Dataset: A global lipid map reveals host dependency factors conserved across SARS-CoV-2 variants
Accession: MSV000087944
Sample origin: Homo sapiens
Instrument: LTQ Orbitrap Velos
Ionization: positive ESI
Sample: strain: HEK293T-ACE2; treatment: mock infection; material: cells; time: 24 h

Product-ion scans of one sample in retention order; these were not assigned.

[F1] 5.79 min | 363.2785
# vs, 60-100%
266.2490, 302.2259
# m, 5-25%
327.3021, 363.2789

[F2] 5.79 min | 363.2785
# vs, 60-100%
302.2263
# s, 25-60%
327.2775
# m, 5-25%
266.2559

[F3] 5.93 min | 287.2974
# vs, 60-100%
241.2367, 287.2976
# s, 25-60%
242.2397
# m, 5-25%
240.2335

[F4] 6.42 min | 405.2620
# vs, 60-100%
325.2666, 387.2471, 405.2645
# m, 5-25%
151.1241, 195.0286, 333.3218, 345.2857, 347.3106, 388.3036
# w, 0-5%
95.0969, 109.1001, 123.1357, 135.1626, 163.1712, 221.2148, 235.2210, 255.1971, 263.3207, 317.3376, 331.0997, 359.3602, 395.7284

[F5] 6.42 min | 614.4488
# vs, 60-100%
597.4386
# s, 25-60%
227.1721, 596.8187
# w, 0-5%
359.1841

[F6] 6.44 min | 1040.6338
# vs, 60-100%
1023.6298
# s, 25-60%
919.5519, 1022.8619
# m, 5-25%
329.1367, 477.2309, 918.8741
# w, 0-5%
251.0916, 265.0674, 309.1430, 311.2032, 313.1506, 327.1444, 353.1620, 373.2314, 415.1620, 441.3298, 521.2336, 815.5753, 829.3810, 935.5994, 979.6295, 1021.5910

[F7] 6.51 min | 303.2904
# vs, 60-100%
107.0505
# s, 25-60%
89.0327
# m, 5-25%
212.2163, 285.1331
# w, 0-5%
240.2464, 241.2010, 242.2691, 257.2132

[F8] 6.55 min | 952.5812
# vs, 60-100%
935.5116
# s, 25-60%
831.5148, 934.5197
# m, 5-25%
329.1559, 477.2402, 830.8137
# w, 0-5%
251.1392, 309.2711, 311.2018, 353.2274, 373.1982, 397.1661, 415.2613, 727.4951, 787.4596, 829.6511, 847.5980, 891.4592, 936.1779

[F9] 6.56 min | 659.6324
# vs, 60-100%
330.3111, 331.3058
# s, 25-60%
566.4589, 642.5555
# m, 5-25%
195.2038, 228.8561, 243.2619, 269.3026, 273.1803, 290.7953, 351.7812, 411.4219, 419.4450, 424.8932, 479.1134, 565.6544, 571.4207, 579.4149, 581.4565, 595.7657, 616.6942, 641.5679

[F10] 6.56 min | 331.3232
# vs, 60-100%
270.2709
# s, 25-60%
269.2679
# m, 5-25%
268.2647, 331.3238

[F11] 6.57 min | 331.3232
# vs, 60-100%
270.2641
# s, 25-60%
269.3340
# m, 5-25%
268.3189

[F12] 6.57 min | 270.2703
# vs, 60-100%
212.2151
# s, 25-60%
241.2214
# m, 5-25%
67.0244, 95.1261, 109.0575, 137.1768, 211.2313, 213.1893
# w, 0-5%
58.0146, 59.0835, 83.0898, 97.1111, 124.1293, 193.1919, 194.1465, 240.2843, 251.1955

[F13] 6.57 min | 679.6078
# vs, 60-100%
351.2997
# s, 25-60%
290.2466
# m, 5-25%
133.0864, 291.2326, 292.2364
# w, 0-5%
134.0899, 177.1129, 247.2065, 248.2101, 618.5440

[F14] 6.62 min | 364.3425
# vs, 60-100%
303.2291
# m, 5-25%
302.2255
# w, 0-5%
151.0974, 267.2531, 268.2698

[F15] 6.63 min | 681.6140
# vs, 60-100%
291.2498, 352.3028, 620.5458
# s, 25-60%
255.2328, 290.2464, 292.2552, 351.2996, 353.3066
# m, 5-25%
108.9911, 111.0441, 117.0910, 122.1425, 133.0859, 157.1226, 157.8841, 270.2727, 371.2962, 455.3165, 473.5275, 605.4136, 619.5466, 666.5764

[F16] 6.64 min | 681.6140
# vs, 60-100%
351.2584, 352.3063
# s, 25-60%
353.2870
# m, 5-25%
619.5937, 620.5662
# w, 0-5%
290.1974, 291.2112, 292.2667, 664.5213

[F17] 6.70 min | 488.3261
# vs, 60-100%
121.0653, 133.0865, 277.2176
# s, 25-60%
135.0811, 165.0918, 488.3301
# m, 5-25%
147.0814, 149.0966, 163.1123, 177.1134, 209.1186, 233.1905, 271.1531, 329.3110, 359.2074, 471.3310
# w, 0-5%
119.0491, 179.1074, 191.1075, 207.1395, 231.1748, 321.2419

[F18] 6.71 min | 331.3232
# vs, 60-100%
270.2709
# s, 25-60%
269.2679
# m, 5-25%
268.2646, 331.3232
# w, 0-5%
115.0870, 116.0903, 242.2396

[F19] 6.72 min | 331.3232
# vs, 60-100%
270.2664
# s, 25-60%
269.3148
# m, 5-25%
268.2821
# w, 0-5%
115.0957

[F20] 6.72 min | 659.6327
# vs, 60-100%
641.5429
# s, 25-60%
330.3868, 599.5339
# m, 5-25%
228.2895, 230.1560, 256.3080, 365.3718, 409.1576, 428.1969, 459.3358, 460.3506, 487.4833, 499.4179, 514.5233, 573.1940, 579.4270, 597.6384, 598.8859, 609.3240, 610.2780, 642.5549, 649.9243

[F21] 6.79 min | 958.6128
# vs, 60-100%
111.0445, 129.0552, 211.1339, 229.1445
# s, 25-60%
439.2712, 457.2816
# m, 5-25%
101.0601, 141.0917, 147.0657, 147.1176, 171.1387, 175.1126, 193.1232, 221.0820, 311.2235, 321.1705, 329.2335, 339.1820, 357.1926, 421.2605
# w, 0-5%
227.2018, 567.3151

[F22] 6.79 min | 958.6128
# vs, 60-100%
913.6115
# s, 25-60%
457.2515, 685.3699, 895.4324, 912.9850
# m, 5-25%
439.2590, 557.2948, 567.2852, 585.3052, 649.3937, 667.4147, 785.4791, 795.5155, 813.4399, 877.3663
# w, 0-5%
211.1390, 229.0970, 329.2705, 339.2703, 357.1824, 421.2870, 812.7132

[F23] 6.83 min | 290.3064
# vs, 60-100%
169.0866
# s, 25-60%
167.1072, 227.1294
# m, 5-25%
101.0600, 120.0576, 123.0810, 127.0759, 139.1120, 158.1601, 185.1185, 232.2943, 248.8883, 272.1669

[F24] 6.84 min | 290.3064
# vs, 60-100%
273.2041
# m, 5-25%
211.1732, 227.0992, 272.2232
# w, 0-5%
169.1718, 185.1551, 244.2066, 254.2275, 255.2109

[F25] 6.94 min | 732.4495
# vs, 60-100%
715.4719
# s, 25-60%
611.2724, 714.5069
# w, 0-5%
257.2423, 301.1711, 309.2151, 477.3000, 507.3210, 547.3165, 671.4055

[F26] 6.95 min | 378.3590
# vs, 60-100%
228.2044, 360.2919
# s, 25-60%
97.0653, 123.0813, 130.0009, 158.0298, 164.0020, 249.8850, 304.1492, 336.2964, 360.2572
# m, 5-25%
96.9119, 132.8676, 214.2680, 329.3326

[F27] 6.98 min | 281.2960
# vs, 60-100%
263.1357
# m, 5-25%
109.0972, 123.1345, 154.9354, 193.0659, 205.1768, 207.1339, 221.1556, 223.0988, 235.0460, 245.1924, 253.1224, 264.2019
# w, 0-5%
127.1388, 137.1605, 165.1282, 182.1862, 183.2119, 195.2433, 199.2115, 217.1523, 239.1299

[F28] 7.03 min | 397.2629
# vs, 60-100%
271.1183, 317.2762, 379.2717
# m, 5-25%
107.1128, 187.0477, 291.1603, 309.2170, 337.2643, 351.2911, 361.2914
# w, 0-5%
89.1241, 123.0395, 151.1776, 193.1220, 209.1441, 253.2443, 267.1218, 297.1796, 333.2878, 339.2191, 380.1525, 388.6775

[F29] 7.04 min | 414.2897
# vs, 60-100%
397.2970
# s, 25-60%
396.4265
# m, 5-25%
232.2836, 285.1531, 351.1857
# w, 0-5%
98.1268, 167.9172, 210.0622, 241.2013, 253.0511, 271.1081, 306.7810, 308.1927, 326.3181, 354.3277, 356.3210, 368.4458, 369.2107, 378.2595, 379.1403

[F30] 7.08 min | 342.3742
# vs, 60-100%
324.1675
# s, 25-60%
115.0985, 297.2461, 306.2864, 325.1966
# m, 5-25%
126.1193, 154.1786, 163.1737, 166.1034, 209.1450, 219.2379, 232.2131, 245.2121, 267.2777, 276.2534, 280.1980, 282.3448, 283.2295, 296.2029, 300.3156, 308.2393, 326.0373

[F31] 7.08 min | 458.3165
# vs, 60-100%
121.0653, 133.0864, 165.0917, 315.1812
# s, 25-60%
209.1181, 247.2066, 291.2333
# m, 5-25%
111.0443, 115.0871, 147.0808, 177.1131, 227.1282, 271.1557, 441.3214
# w, 0-5%
105.0939, 110.1496, 111.8858, 163.9461, 265.8214, 397.3452, 409.2118, 440.3562

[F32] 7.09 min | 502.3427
# vs, 60-100%
133.0865, 165.0918, 291.2334
# s, 25-60%
121.0654, 151.0162, 177.1131, 209.1181, 247.2068, 359.2081
# m, 5-25%
107.0263, 147.0809, 151.0525, 271.1556, 315.1809, 335.2607, 422.2828, 443.2588, 485.3481
# w, 0-5%
109.1017, 163.1137, 181.0275, 253.1449

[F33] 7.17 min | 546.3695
# vs, 60-100%
184.0743
# m, 5-25%
133.0866, 165.0920, 177.1133, 247.2070, 291.2332
# w, 0-5%
121.0649, 147.0809, 209.1181, 403.2352

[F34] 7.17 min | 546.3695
# vs, 60-100%
529.3620
# m, 5-25%
184.0544, 527.8894, 528.5123
# w, 0-5%
403.2515, 419.2784, 466.4287

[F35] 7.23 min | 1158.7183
# vs, 60-100%
1141.7045
# s, 25-60%
1140.8722
# m, 5-25%
667.3463, 685.4912, 895.5371, 913.5510, 1123.5668
# w, 0-5%
439.2155, 457.2290, 557.2720, 585.2003, 684.8604, 813.3723, 1013.1057, 1040.8094, 1041.6296

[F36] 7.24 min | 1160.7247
# vs, 60-100%
1143.6942
# s, 25-60%
1142.9019
# m, 5-25%
686.4046, 915.5490, 1043.6063, 1125.0759, 1125.7258
# w, 0-5%
457.2893, 668.3718, 669.4253, 685.2532, 687.4342, 814.6298, 897.5193, 914.6567, 1014.8074, 1042.5060, 1107.5819, 1141.6106

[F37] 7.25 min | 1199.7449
# vs, 60-100%
1141.8345
# s, 25-60%
1140.2520, 1173.4800
# m, 5-25%
356.8339, 457.3952, 506.4420, 525.5131, 531.3065, 585.2683, 649.3851, 685.6311, 749.3858, 818.9507, 823.7430, 882.6943, 887.8534, 949.9077, 1125.9095, 1128.0553, 1139.1735, 1179.8140, 1181.6779

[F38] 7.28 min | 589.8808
# vs, 60-100%
572.4537
# s, 25-60%
571.6638, 580.6984
# m, 5-25%
573.4203
# w, 0-5%
581.3795

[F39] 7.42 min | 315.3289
# vs, 60-100%
269.2680, 315.3289
# s, 25-60%
270.2710
# m, 5-25%
268.2648

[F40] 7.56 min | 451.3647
# vs, 60-100%
283.1091
# s, 25-60%
133.0124, 177.0290, 257.1866, 301.2307, 433.3313
# m, 5-25%
221.1407, 265.1509, 363.2215, 405.3728, 407.3449, 415.3563, 432.4200
# w, 0-5%
89.0409, 97.0434, 111.1427, 169.1509, 195.0859, 213.1552, 239.1048, 391.3081, 434.3298

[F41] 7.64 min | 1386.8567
# vs, 60-100%
111.0446, 129.0553, 211.1341, 229.1447
# s, 25-60%
101.0602, 439.2715, 457.2822
# m, 5-25%
141.0918, 147.0661, 147.1177, 175.0763, 175.1126, 193.1236, 221.0822, 311.2238, 321.1715, 329.2337, 339.1821, 357.1928, 421.2617
# w, 0-5%
293.1771, 567.3184

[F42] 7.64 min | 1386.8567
# vs, 60-100%
1369.0844, 1369.8334
# s, 25-60%
685.3858, 913.4568, 1141.7008, 1351.6182
# m, 5-25%
439.2482, 457.3018, 585.2552, 667.3660, 785.4299, 813.2743, 895.6655, 1013.6980, 1041.5063, 1123.5706, 1141.0758, 1241.6798, 1269.0804, 1269.7698, 1333.6901, 1367.8887

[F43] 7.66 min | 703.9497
# vs, 60-100%
111.0444, 129.0551, 211.1337, 229.1442
# s, 25-60%
101.0601, 212.1372, 230.1478, 457.2813, 458.2850
# m, 5-25%
112.0478, 130.0584, 133.0865, 141.0915, 147.0658, 193.1238, 329.2337, 339.1815, 340.1841, 357.1930, 439.2706, 440.2741, 459.2859

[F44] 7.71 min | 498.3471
# vs, 60-100%
480.3488
# m, 5-25%
184.0013, 185.0114, 186.0252, 478.3894
# w, 0-5%
105.0697, 479.5098

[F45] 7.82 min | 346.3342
# vs, 60-100%
272.2974
# s, 25-60%
254.2796
# m, 5-25%
81.0920, 96.1350, 97.0910, 107.0652, 121.0689, 123.1345, 135.0720, 136.0725, 139.1665, 149.1325, 153.1952, 156.1225, 163.1347, 172.1401, 253.2436, 271.3293, 286.3492, 298.3333, 328.2818, 329.1351

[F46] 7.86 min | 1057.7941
# vs, 60-100%
184.0741, 529.4014
# s, 25-60%
104.1074
# m, 5-25%
511.3909
# w, 0-5%
258.1112, 346.3348

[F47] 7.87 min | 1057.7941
# vs, 60-100%
529.3950
# s, 25-60%
632.4199
# m, 5-25%
511.3895, 528.5833, 543.4196
# w, 0-5%
530.2101

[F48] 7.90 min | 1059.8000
# vs, 60-100%
104.1074, 184.0741, 530.4047
# s, 25-60%
529.4013, 531.4073
# m, 5-25%
105.1106, 185.0777, 186.0786, 511.3904, 512.3943, 513.3965
# w, 0-5%
258.1111

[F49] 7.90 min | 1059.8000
# vs, 60-100%
529.4540, 530.4255
# s, 25-60%
531.4020, 633.4950
# m, 5-25%
511.4102, 512.4229, 544.4326, 632.4688, 634.6010
# w, 0-5%
513.4023, 528.7540, 543.4387, 545.4891

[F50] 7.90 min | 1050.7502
# vs, 60-100%
104.1073, 184.0741, 522.3574, 529.4011
# m, 5-25%
504.3470, 511.3907
# w, 0-5%
258.1112

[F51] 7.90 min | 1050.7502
# vs, 60-100%
522.3398, 529.4209
# s, 25-60%
632.4373
# m, 5-25%
504.3309, 511.4062, 528.7479, 536.3861, 543.4340, 625.4029
# w, 0-5%
523.4257

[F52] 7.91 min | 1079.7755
# vs, 60-100%
104.1074, 492.3099
# s, 25-60%
551.3835
# w, 0-5%
146.9823, 491.3034

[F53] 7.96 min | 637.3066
# vs, 60-100%
581.3014, 581.9505
# m, 5-25%
525.2274, 580.5601

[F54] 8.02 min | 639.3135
# vs, 60-100%
583.2507
# s, 25-60%
527.1877
# m, 5-25%
394.0909, 395.0931, 526.1851, 582.2480, 639.3141
# w, 0-5%
337.0243, 338.0273, 339.0298, 393.0876, 471.1255

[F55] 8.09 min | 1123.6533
# vs, 60-100%
1105.5972
# s, 25-60%
383.3499, 457.3062, 1063.6503, 1106.5277
# m, 5-25%
363.4044, 419.3505, 544.5435, 625.2821, 645.5262, 682.3508, 1050.0543
# w, 0-5%
923.5396

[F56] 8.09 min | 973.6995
# vs, 60-100%
487.3181
# m, 5-25%
346.3463, 469.3569

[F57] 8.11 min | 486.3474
# vs, 60-100%
468.3662
# s, 25-60%
345.3352, 469.4466
# m, 5-25%
346.3366, 425.2672, 467.5668

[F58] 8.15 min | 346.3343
# vs, 60-100%
272.3174
# s, 25-60%
121.1421, 135.0826
# m, 5-25%
98.1367, 107.1317, 109.1107, 112.1228, 129.1412, 133.1234, 149.1796, 159.1258, 163.1256, 170.1952, 173.1881, 187.2167, 191.1129, 212.1413, 268.2124, 270.3228, 286.2875, 292.3282, 310.2296

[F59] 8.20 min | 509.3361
# vs, 60-100%
448.2917, 466.2950
# m, 5-25%
184.0427, 491.2672
# w, 0-5%
453.3987

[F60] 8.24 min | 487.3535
# vs, 60-100%
346.3347
# m, 5-25%
315.3398
# w, 0-5%
155.0109, 216.0643, 272.2973

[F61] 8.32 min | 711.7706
# vs, 60-100%
326.3503, 693.4877
# s, 25-60%
694.5621
# m, 5-25%
505.3912, 537.4382, 579.5060, 591.2980, 623.5446, 624.4788, 630.4319, 637.4106, 648.3315, 650.7824, 651.5391, 652.5106, 655.0759, 665.0739, 665.7167, 666.5737, 675.5656, 676.6139, 679.4843

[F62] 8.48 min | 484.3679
# vs, 60-100%
104.1074, 484.3681
# s, 25-60%
105.1106
# m, 5-25%
106.1115, 184.0740, 185.0776, 186.0787
# w, 0-5%
125.0004

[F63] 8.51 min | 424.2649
# vs, 60-100%
301.1156
# s, 25-60%
225.0915
# m, 5-25%
105.0671, 329.1485
